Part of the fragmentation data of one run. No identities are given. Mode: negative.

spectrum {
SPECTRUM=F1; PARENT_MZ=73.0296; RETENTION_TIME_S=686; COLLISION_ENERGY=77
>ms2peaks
54.3802 : 6.2%
73.0296 : 100.0%
}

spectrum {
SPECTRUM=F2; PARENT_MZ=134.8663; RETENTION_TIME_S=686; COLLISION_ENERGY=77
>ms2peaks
96.9082 : 1.4%
99.9259 : 30.0%
134.8659 : 100.0%
}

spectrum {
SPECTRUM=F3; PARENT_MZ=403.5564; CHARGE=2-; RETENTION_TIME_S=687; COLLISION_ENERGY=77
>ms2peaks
96.9696 : 18.1%
107.0369 : 12.5%
134.0474 : 100.0%
142.1338 : 3.9%
158.9257 : 25.8%
174.9802 : 5.8%
208.0379 : 7.0%
211.0020 : 10.5%
254.9456 : 4.0%
272.9588 : 11.7%
315.0258 : 4.5%
328.0472 : 4.7%
339.0803 : 15.9%
346.0544 : 4.9%
357.0890 : 9.9%
363.6463 : 3.7%
381.0899 : 8.1%
399.0968 : 4.6%
408.0105 : 7.8%
461.0576 : 11.1%
686.1398 : 7.7%
728.1500 : 8.6%
}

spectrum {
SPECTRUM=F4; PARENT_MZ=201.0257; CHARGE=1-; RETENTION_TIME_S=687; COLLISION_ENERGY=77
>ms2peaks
59.0139 : 100.0%
66.8939 : 4.5%
99.9459 : 6.1%
157.0358 : 6.6%
201.0266 : 6.5%
}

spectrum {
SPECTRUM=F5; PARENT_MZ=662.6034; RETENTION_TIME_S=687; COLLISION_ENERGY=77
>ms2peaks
78.9591 : 100.0%
96.9698 : 7.4%
134.0474 : 11.1%
158.9256 : 21.9%
174.9802 : 3.2%
192.9903 : 1.6%
211.0010 : 1.8%
272.9574 : 14.2%
328.0456 : 8.9%
329.0489 : 1.2%
346.0553 : 4.4%
408.0113 : 9.4%
426.0226 : 7.1%
540.0551 : 9.3%
541.0586 : 1.6%
}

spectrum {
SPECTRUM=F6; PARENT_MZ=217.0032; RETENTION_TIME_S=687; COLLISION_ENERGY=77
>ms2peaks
50.6498 : 9.0%
53.9306 : 11.0%
59.0140 : 100.0%
60.4556 : 9.7%
61.8789 : 11.0%
73.3530 : 9.4%
80.4137 : 11.2%
97.2858 : 9.9%
167.5578 : 10.1%
174.9930 : 36.7%
}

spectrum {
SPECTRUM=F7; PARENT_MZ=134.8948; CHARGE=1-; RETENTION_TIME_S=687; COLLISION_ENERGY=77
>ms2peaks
77.8773 : 0.8%
99.9260 : 10.2%
134.8949 : 100.0%
}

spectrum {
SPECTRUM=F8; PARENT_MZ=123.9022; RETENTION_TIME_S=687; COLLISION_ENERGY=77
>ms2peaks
41.3133 : 2.5%
47.5764 : 2.3%
75.0910 : 2.5%
91.1672 : 2.6%
123.9023 : 100.0%
}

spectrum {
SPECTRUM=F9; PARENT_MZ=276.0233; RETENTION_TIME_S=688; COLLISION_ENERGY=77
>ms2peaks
70.9273 : 25.9%
111.9494 : 30.4%
166.0621 : 47.4%
168.9934 : 95.5%
171.0094 : 100.0%
185.0244 : 45.8%
197.0004 : 32.0%
229.0153 : 45.6%
}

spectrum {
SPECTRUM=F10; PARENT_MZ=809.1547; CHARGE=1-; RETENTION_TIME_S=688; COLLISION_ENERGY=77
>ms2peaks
96.9697 : 25.8%
134.0476 : 70.4%
158.9257 : 100.0%
185.1700 : 13.8%
272.9565 : 71.2%
328.0468 : 40.4%
408.0125 : 61.2%
426.0210 : 43.6%
462.0644 : 16.8%
540.0541 : 91.1%
621.3713 : 20.4%
729.1537 : 22.9%
}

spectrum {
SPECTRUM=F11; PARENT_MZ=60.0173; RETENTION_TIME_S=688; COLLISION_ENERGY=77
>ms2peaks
60.0173 : 100.0%
}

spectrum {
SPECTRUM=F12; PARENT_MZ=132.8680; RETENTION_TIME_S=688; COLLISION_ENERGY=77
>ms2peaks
43.0190 : 2.3%
43.9803 : 2.1%
71.0142 : 8.8%
115.0040 : 15.8%
132.8681 : 100.0%
}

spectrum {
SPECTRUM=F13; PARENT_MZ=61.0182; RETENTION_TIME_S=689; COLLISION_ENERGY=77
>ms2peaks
41.9618 : 0.5%
45.9934 : 0.5%
61.0182 : 100.0%
}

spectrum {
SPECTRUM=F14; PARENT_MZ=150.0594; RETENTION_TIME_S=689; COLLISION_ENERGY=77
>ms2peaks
87.0188 : 4.8%
105.0663 : 100.0%
106.0697 : 33.3%
132.0493 : 49.1%
133.0531 : 4.3%
150.0593 : 41.2%
}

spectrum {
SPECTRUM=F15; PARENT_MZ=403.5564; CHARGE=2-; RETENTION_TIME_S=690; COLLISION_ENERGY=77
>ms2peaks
96.9697 : 18.1%
107.0366 : 6.6%
134.0474 : 100.0%
158.9255 : 23.5%
174.9802 : 7.8%
175.9584 : 3.8%
208.0390 : 3.1%
211.0014 : 14.2%
254.9469 : 3.3%
272.9564 : 14.5%
315.0236 : 4.5%
328.0442 : 3.0%
339.0787 : 17.1%
346.0565 : 9.8%
357.0898 : 12.7%
381.0902 : 14.4%
399.1010 : 7.3%
408.0125 : 11.1%
419.0465 : 6.6%
461.0551 : 13.2%
686.1387 : 9.2%
728.1545 : 12.2%
}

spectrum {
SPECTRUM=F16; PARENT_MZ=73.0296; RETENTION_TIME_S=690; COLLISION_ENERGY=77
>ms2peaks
43.7878 : 6.6%
73.0297 : 100.0%
}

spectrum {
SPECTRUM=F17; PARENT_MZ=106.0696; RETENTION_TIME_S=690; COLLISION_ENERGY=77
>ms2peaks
41.0146 : 5.0%
57.9340 : 2.7%
62.8973 : 2.8%
106.0698 : 100.0%
}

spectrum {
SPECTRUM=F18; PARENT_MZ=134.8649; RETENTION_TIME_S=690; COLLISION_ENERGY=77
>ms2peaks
46.9887 : 1.7%
74.0148 : 1.7%
99.9260 : 19.8%
134.8657 : 100.0%
}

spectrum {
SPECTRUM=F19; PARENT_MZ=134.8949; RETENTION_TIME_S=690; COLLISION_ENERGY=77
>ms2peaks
41.8681 : 1.2%
42.3194 : 1.5%
57.3121 : 1.4%
59.2904 : 1.4%
91.5590 : 1.6%
99.9259 : 13.7%
134.8948 : 100.0%
}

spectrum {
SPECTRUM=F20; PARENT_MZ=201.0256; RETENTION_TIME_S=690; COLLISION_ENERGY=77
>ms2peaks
59.0139 : 100.0%
64.0543 : 4.8%
81.9487 : 5.7%
157.0354 : 8.6%
201.0272 : 6.7%
}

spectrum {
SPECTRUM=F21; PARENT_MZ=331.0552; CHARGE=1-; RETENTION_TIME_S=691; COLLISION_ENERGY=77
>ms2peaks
51.7133 : 4.9%
102.0562 : 29.8%
128.0354 : 29.1%
146.0462 : 100.0%
204.3395 : 5.8%
315.5619 : 5.2%
}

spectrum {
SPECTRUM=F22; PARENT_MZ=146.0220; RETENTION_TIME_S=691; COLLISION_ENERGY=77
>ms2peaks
85.0297 : 1.3%
102.0562 : 100.0%
128.0356 : 48.7%
}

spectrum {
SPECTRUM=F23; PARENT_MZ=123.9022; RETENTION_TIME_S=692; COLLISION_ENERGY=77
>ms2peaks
123.9023 : 100.0%
}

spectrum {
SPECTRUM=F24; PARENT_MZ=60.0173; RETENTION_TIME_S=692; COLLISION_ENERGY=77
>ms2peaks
60.0173 : 100.0%
}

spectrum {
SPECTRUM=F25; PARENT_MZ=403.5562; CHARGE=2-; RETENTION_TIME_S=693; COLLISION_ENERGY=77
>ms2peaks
96.9698 : 16.9%
107.0367 : 7.7%
118.0332 : 3.2%
134.0474 : 100.0%
158.9257 : 26.7%
174.9806 : 7.6%
192.9928 : 3.3%
208.0392 : 2.9%
211.0018 : 11.5%
272.9576 : 10.8%
315.0250 : 7.8%
339.0778 : 17.1%
346.0551 : 8.9%
357.0902 : 9.8%
381.0897 : 8.8%
399.1007 : 7.0%
408.0129 : 10.8%
419.0486 : 7.1%
461.0560 : 11.5%
631.0524 : 3.3%
686.1375 : 6.9%
728.1504 : 10.9%
}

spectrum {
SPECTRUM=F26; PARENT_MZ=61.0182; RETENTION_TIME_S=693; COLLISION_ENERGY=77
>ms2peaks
61.0182 : 100.0%
}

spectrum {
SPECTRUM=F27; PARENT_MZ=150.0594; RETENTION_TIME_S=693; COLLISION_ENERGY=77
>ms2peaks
79.9574 : 11.2%
94.0986 : 9.5%
105.0662 : 100.0%
106.0699 : 34.0%
132.0493 : 61.6%
150.0595 : 44.9%
}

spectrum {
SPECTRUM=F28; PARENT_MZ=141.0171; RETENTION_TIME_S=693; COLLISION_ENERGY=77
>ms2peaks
59.0139 : 100.0%
}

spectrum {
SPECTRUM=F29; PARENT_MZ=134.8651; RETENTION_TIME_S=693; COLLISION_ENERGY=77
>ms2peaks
90.0470 : 5.1%
91.0500 : 2.1%
99.9259 : 39.2%
118.0638 : 1.4%
134.8659 : 100.0%
}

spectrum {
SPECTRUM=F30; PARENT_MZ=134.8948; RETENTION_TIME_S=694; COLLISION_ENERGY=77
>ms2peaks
90.0472 : 2.7%
91.0507 : 0.7%
99.9259 : 12.4%
118.0138 : 0.6%
134.8949 : 100.0%
}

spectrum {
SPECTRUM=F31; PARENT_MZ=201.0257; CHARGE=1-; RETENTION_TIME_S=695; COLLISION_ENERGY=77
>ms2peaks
59.0139 : 100.0%
123.0772 : 3.9%
123.1005 : 3.5%
201.0254 : 4.4%
}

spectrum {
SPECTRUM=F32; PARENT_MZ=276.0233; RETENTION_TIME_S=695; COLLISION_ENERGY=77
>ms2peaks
69.0730 : 24.5%
111.9495 : 35.9%
159.8828 : 25.6%
168.9939 : 100.0%
171.0094 : 82.2%
185.0252 : 28.1%
216.7947 : 24.3%
229.0152 : 41.1%
}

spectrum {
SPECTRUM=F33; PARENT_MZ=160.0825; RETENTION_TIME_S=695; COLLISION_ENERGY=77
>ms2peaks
65.9990 : 15.7%
98.0626 : 76.0%
115.0895 : 28.9%
117.9286 : 26.0%
143.0565 : 32.0%
160.0824 : 100.0%
}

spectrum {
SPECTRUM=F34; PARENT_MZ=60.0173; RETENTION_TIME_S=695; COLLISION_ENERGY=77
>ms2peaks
60.0173 : 100.0%
}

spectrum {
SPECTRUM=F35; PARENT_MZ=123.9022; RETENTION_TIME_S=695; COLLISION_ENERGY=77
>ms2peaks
53.1966 : 2.4%
57.2540 : 1.9%
70.1882 : 2.0%
100.0299 : 2.0%
123.9023 : 100.0%
}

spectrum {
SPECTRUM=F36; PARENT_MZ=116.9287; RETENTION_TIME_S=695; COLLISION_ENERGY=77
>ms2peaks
62.0122 : 1.8%
73.0296 : 17.0%
99.9259 : 37.0%
116.9286 : 100.0%
}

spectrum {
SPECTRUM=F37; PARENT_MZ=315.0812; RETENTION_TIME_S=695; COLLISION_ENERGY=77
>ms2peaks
66.9229 : 24.4%
112.9993 : 26.8%
116.9287 : 83.5%
128.0362 : 28.4%
146.0465 : 100.0%
168.0287 : 36.8%
275.2108 : 23.8%
287.7403 : 25.7%
}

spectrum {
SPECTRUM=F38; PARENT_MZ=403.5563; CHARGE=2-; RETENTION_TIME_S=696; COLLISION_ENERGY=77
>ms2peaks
96.9702 : 17.7%
107.0364 : 18.6%
128.4491 : 14.9%
134.0471 : 100.0%
158.9263 : 25.0%
272.9570 : 23.7%
386.6198 : 17.3%
408.0116 : 24.3%
501.7055 : 18.3%
}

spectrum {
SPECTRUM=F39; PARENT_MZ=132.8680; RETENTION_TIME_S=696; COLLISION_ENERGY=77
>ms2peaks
71.0140 : 8.7%
97.9311 : 2.8%
115.0040 : 17.7%
132.8681 : 100.0%
}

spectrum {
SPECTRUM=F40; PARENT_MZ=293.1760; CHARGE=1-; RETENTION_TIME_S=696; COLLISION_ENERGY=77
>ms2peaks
197.8489 : 9.8%
220.1466 : 53.1%
221.1547 : 100.0%
236.1049 : 56.7%
}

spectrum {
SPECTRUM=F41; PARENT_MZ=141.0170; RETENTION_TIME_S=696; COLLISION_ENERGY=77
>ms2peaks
59.0139 : 100.0%
}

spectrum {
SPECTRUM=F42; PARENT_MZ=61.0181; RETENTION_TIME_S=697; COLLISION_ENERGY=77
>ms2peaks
61.0181 : 100.0%
}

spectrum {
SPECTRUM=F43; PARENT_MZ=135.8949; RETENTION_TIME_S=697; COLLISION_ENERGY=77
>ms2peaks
74.0163 : 2.0%
74.0240 : 14.7%
91.0506 : 100.0%
100.9261 : 1.3%
118.0333 : 6.1%
119.0173 : 26.2%
135.8949 : 8.5%
}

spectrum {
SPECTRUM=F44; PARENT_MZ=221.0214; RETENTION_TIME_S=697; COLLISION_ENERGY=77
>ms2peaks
51.9459 : 9.2%
61.9886 : 23.0%
91.0507 : 37.2%
119.0175 : 8.8%
136.0438 : 100.0%
177.0016 : 8.9%
}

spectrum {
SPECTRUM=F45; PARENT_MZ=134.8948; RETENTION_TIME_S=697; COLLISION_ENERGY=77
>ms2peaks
90.0472 : 2.3%
91.0505 : 1.0%
99.9259 : 13.5%
118.0141 : 1.0%
134.8949 : 100.0%
}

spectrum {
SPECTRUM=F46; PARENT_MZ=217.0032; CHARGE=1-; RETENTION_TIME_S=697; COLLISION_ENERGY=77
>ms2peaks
49.7233 : 8.1%
55.2508 : 7.7%
59.0139 : 100.0%
66.9789 : 8.5%
89.8484 : 7.6%
115.2001 : 8.4%
174.9928 : 35.1%
}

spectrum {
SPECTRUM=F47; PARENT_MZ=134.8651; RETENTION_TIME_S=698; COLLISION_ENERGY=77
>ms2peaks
90.0472 : 14.8%
91.0505 : 6.4%
99.9259 : 83.4%
118.0141 : 6.6%
134.8662 : 100.0%
}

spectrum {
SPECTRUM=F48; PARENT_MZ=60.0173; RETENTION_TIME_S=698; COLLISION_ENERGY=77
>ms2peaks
60.0173 : 100.0%
}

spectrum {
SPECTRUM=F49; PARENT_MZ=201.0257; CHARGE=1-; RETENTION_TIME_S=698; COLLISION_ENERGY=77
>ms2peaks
59.0139 : 100.0%
157.0363 : 4.8%
183.9224 : 3.9%
201.0256 : 6.1%
}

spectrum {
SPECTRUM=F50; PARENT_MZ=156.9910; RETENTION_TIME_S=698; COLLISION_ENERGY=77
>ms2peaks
55.8986 : 6.0%
59.0140 : 100.0%
67.0044 : 6.4%
}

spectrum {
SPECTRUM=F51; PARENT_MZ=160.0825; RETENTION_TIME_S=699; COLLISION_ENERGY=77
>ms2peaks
70.0399 : 10.7%
74.0159 : 11.5%
85.0592 : 10.6%
98.0622 : 60.0%
115.0897 : 23.6%
143.0559 : 38.2%
160.0823 : 100.0%
}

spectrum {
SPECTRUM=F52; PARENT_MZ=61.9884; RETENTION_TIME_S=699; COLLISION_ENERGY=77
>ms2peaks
45.9935 : 8.1%
61.9885 : 100.0%
}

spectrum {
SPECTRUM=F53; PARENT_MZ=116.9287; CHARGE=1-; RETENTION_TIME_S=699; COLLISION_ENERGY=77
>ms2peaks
73.0296 : 13.2%
92.0351 : 1.2%
99.0085 : 1.3%
99.9259 : 32.5%
116.9287 : 100.0%
}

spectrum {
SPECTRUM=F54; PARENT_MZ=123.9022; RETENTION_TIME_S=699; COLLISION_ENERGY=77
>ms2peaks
54.4717 : 1.9%
82.8029 : 2.2%
123.9023 : 100.0%
}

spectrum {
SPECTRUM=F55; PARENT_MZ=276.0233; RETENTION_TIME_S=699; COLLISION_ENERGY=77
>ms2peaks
116.9290 : 21.3%
168.9939 : 100.0%
171.0092 : 91.9%
185.0258 : 31.8%
197.0009 : 28.6%
227.0004 : 21.7%
229.0138 : 44.2%
}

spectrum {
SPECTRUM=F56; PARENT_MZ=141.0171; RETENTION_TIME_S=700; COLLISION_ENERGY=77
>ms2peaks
59.0139 : 100.0%
}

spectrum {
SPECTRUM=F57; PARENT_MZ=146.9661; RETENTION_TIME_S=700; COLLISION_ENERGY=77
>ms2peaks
45.9937 : 3.9%
57.9760 : 5.5%
61.9885 : 100.0%
103.0599 : 10.4%
129.0393 : 6.5%
}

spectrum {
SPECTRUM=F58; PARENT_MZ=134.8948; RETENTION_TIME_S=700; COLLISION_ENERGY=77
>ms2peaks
90.0473 : 1.8%
91.0506 : 1.0%
99.9260 : 9.8%
118.0142 : 0.6%
134.8949 : 100.0%
}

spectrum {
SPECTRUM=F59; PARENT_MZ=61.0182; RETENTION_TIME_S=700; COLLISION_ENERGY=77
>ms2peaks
61.0182 : 100.0%
}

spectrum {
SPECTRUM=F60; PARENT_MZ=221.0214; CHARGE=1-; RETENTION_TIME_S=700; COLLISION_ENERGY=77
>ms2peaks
61.9885 : 26.6%
83.0998 : 7.1%
91.0508 : 30.5%
119.0176 : 15.0%
136.0438 : 100.0%
}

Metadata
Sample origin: Escherichia coli
Mass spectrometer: Thermo Orbitrap Exploris 240
Sample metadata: material: bacterial cell pellet; time: 2 h; dose: 4x MIC; strain: clinical isolate
Project: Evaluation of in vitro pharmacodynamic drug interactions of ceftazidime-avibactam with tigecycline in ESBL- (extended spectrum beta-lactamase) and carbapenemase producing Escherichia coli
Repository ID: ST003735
